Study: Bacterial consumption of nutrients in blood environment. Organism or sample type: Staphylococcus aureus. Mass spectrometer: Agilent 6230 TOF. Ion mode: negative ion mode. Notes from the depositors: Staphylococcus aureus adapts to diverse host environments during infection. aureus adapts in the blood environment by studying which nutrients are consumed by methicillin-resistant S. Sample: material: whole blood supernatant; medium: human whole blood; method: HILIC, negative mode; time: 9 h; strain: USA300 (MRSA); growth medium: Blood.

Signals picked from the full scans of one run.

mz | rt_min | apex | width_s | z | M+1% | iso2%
596.884 | 1.55 | 1.9e4 | 7 | - | - | -
241.001 | 1.55 | 1.7e4 | 13 | - | - | -
154.963 | 1.55 | 1.6e4 | 17 | - | - | -
694.863 | 1.55 | 1.3e4 | 10 | - | - | -
267.055 | 1.55 | 9.6e3 | 11 | - | - | -
284.987 | 1.57 | 3.1e4 | 4 | - | - | -
363.118 | 1.57 | 3.1e4 | 7 | - | - | -
330.808 | 1.57 | 2.9e4 | 6 | - | - | -
597.182 | 1.57 | 2.6e4 | 8 | 1 | 34 | -
328.812 | 1.57 | 2.4e4 | 6 | - | - | -
437.074 | 1.57 | 1.9e4 | 4 | - | - | -
182.997 | 1.57 | 1.6e4 | 26 | - | - | -
596.270 | 1.57 | 1.5e4 | 6 | - | - | -
330.870 | 1.57 | 1.2e4 | 7 | - | - | -
220.954 | 1.57 | 1.2e4 | 6 | - | - | -
398.882 | 1.57 | 1.2e4 | 5 | - | - | -
334.804 | 1.57 | 8.6e3 | 4 | - | - | -
458.978 | 1.57 | 7.6e3 | 7 | - | - | -
233.948 | 1.59 | 3.2e4 | 9 | - | - | -
468.140 | 1.59 | 2.9e4 | 8 | - | - | -
532.839 | 1.59 | 2.8e4 | 9 | - | - | -
488.877 | 1.59 | 2.6e4 | 8 | - | - | -
234.017 | 1.59 | 2.2e4 | 4 | - | - | -
507.121 | 1.59 | 2.1e4 | 6 | - | - | -
332.807 | 1.59 | 2.0e4 | 6 | - | - | -
646.790 | 1.59 | 2.0e4 | 9 | - | - | -
98.972 | 1.59 | 1.4e4 | 16 | - | - | -
496.863 | 1.59 | 1.3e4 | 5 | - | - | -
624.805 | 1.59 | 1.3e4 | 7 | - | - | -
294.829 | 1.59 | 1.3e4 | 5 | - | - | -
252.906 | 1.59 | 1.2e4 | 8 | - | - | -
392.900 | 1.59 | 1.1e4 | 5 | - | - | -
392.809 | 1.59 | 1.0e4 | 4 | - | - | -
150.021 | 1.59 | 9.6e3 | 18 | - | - | -
479.022 | 1.59 | 9.1e3 | 4 | - | - | -
526.832 | 1.60 | 3.2e4 | 9 | - | - | -
1017.970 | 1.60 | 3.0e4 | 14 | 1 | 25 | -
428.856 | 1.60 | 2.3e4 | 9 | - | - | -
197.010 | 1.60 | 1.9e4 | 7 | - | - | -
525.161 | 1.60 | 1.9e4 | 8 | - | - | -
